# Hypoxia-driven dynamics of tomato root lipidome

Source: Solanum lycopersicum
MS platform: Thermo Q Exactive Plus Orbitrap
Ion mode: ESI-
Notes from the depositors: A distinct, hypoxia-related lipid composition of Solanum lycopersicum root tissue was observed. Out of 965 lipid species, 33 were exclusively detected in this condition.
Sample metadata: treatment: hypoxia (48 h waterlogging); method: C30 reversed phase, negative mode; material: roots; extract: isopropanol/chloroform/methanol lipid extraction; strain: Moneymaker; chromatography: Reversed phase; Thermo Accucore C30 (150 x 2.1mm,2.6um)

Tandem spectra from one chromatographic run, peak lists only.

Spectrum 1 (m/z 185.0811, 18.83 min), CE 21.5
156.894|1.00
141.091|0.61
140.899|0.53
185.081|0.49
125.096|0.14
123.080|0.06
140.867|0.06
138.889|0.05
139.888|0.05
70.067|0.04

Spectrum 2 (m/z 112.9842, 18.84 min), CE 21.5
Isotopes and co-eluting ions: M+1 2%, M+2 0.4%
68.994|1.00
112.984|0.09

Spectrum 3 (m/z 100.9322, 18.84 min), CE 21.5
100.932|1.00
71.088|0.02

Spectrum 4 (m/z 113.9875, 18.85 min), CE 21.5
68.994|1.00
69.998|0.85
97.930|0.26
113.987|0.20
59.049|0.04

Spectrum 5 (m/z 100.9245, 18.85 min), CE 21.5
100.932|1.00
100.925|0.37
99.924|0.35
101.023|0.01
100.967|0.01

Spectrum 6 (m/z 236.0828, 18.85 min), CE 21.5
178.040|1.00
176.024|0.87
103.919|0.31
203.940|0.30
91.930|0.28
174.009|0.28
204.940|0.28
236.084|0.24
116.920|0.11
146.937|0.11
133.977|0.10
145.930|0.09
63.925|0.09
99.020|0.09
134.088|0.08

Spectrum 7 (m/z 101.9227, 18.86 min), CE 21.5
99.924|1.00
101.923|0.79

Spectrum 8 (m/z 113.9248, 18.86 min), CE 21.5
113.925|1.00
68.994|0.53
69.998|0.47
97.930|0.12

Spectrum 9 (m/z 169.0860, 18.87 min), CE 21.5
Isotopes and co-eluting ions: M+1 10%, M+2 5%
125.096|1.00
169.086|0.41
125.059|0.09
71.049|0.07
97.064|0.05
99.862|0.04
83.048|0.04

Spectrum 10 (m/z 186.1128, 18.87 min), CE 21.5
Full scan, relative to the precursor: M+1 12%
186.113|1.00
125.096|0.53
158.892|0.18
142.897|0.12
139.888|0.03
127.888|0.03

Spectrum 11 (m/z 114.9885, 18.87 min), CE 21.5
99.924|1.00
68.994|0.19
97.930|0.12

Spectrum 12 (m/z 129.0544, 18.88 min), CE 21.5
68.958|1.00
68.962|0.43
85.028|0.24
99.924|0.24
101.023|0.09
129.054|0.07
83.049|0.05
53.021|0.04
